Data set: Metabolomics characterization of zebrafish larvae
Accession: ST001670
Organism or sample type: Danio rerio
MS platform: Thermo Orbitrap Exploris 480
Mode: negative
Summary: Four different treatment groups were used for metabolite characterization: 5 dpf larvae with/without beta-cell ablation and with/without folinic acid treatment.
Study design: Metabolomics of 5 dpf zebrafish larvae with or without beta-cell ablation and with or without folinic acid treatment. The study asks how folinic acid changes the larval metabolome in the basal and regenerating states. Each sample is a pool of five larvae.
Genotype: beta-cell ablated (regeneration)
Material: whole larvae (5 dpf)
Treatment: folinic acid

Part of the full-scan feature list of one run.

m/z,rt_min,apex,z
89.024,12.62,1.6e5,-
256.236,12.63,5.7e4,-
127.001,12.65,4.7e5,-
202.987,12.65,4.5e5,-
164.895,12.65,8.1e4,-
135.045,12.65,7.8e4,-
185.118,12.65,5.3e4,-
159.894,12.66,1.3e5,-
116.929,12.67,2.6e5,-
91.004,12.67,8.1e4,-
85.004,12.68,2.5e5,-
242.873,12.70,2.0e5,-
126.965,12.72,4.1e5,-
96.970,12.73,4.1e5,-
120.032,12.76,2.1e5,-
93.021,12.76,1.2e5,-
146.035,12.76,5.6e4,-
101.024,12.77,1.7e5,-
83.025,12.77,1.2e5,-
117.046,12.78,1.1e5,-
96.970,12.79,3.8e5,-
89.024,12.79,1.6e5,-
283.264,12.81,1.2e5,-
189.008,12.82,6.4e4,-
158.939,12.83,9.6e4,-
235.974,12.83,5.3e4,-
116.929,12.84,4.4e5,-
96.970,12.84,4.0e5,-
195.906,12.84,1.7e5,1
117.929,12.84,5.5e4,-
112.986,12.85,2.7e5,-
239.871,12.85,2.0e5,-
112.052,12.85,1.4e5,-
169.995,12.85,7.7e4,-
232.979,12.85,7.6e4,-
305.023,12.85,6.8e4,-
120.032,12.87,2.2e5,-
129.056,12.89,9.0e4,-
101.024,12.90,1.9e5,-
89.024,12.92,1.5e5,-
185.011,12.92,5.5e4,-
121.029,12.95,3.0e5,-
196.903,12.95,5.7e4,-
272.883,12.96,1.6e5,-
236.953,12.96,1.5e5,-
184.010,12.98,4.9e5,-
186.008,12.98,7.7e4,-
192.911,12.98,6.7e4,-
112.986,12.99,2.3e5,-
120.032,13.02,2.0e5,-
93.021,13.02,1.1e5,-
126.965,13.18,3.8e5,-
120.032,13.18,2.1e5,-
93.021,13.18,1.1e5,1
93.021,13.26,9.4e4,-
126.965,13.27,3.3e5,-
93.021,13.31,9.0e4,-
93.021,13.51,1.2e5,-
126.965,13.52,3.7e5,-
202.091,13.52,8.5e4,-
120.032,13.59,1.9e5,-
93.021,13.62,8.8e4,-
93.021,13.68,9.2e4,1
93.021,13.76,1.0e5,-
126.965,13.92,3.5e5,-
126.965,14.16,3.5e5,-
93.021,14.25,1.1e5,-
120.032,14.27,2.2e5,-
93.021,14.32,8.9e4,-
126.965,14.52,4.9e5,-
93.021,14.52,1.1e5,-
80.002,14.60,5.0e4,-
120.032,14.69,2.1e5,-
93.021,14.86,8.5e4,-
120.032,14.93,1.9e5,-
120.032,15.03,1.7e5,-
93.021,15.03,9.0e4,-
126.965,15.04,4.3e5,-
93.021,15.12,8.9e4,-
126.965,15.18,4.5e5,-
120.032,15.18,1.7e5,-
93.021,15.19,8.8e4,-
120.032,15.29,1.6e5,-
93.021,15.35,1.0e5,-
126.965,15.43,5.1e5,-
120.032,15.43,2.2e5,-
93.021,15.43,1.1e5,-
120.032,15.50,1.5e5,-
120.032,15.54,1.6e5,-
126.965,15.56,4.6e5,-
126.965,15.70,4.4e5,-
120.032,15.77,2.2e5,-
135.042,15.77,6.6e4,-
93.021,15.85,1.2e5,1
93.021,16.09,9.1e4,-
126.965,16.11,5.3e5,-
120.032,16.11,2.0e5,-
120.032,16.22,1.8e5,-
126.965,16.27,5.6e5,-
120.032,16.27,1.9e5,-
93.021,16.27,8.1e4,-
126.965,16.34,4.7e5,-
93.021,16.34,8.8e4,-
93.021,16.50,8.1e4,-
126.965,16.68,5.5e5,-
120.032,16.68,1.8e5,-
126.965,16.77,4.7e5,-
93.021,16.77,1.0e5,-
93.021,16.86,8.0e4,-
120.032,16.93,1.7e5,-
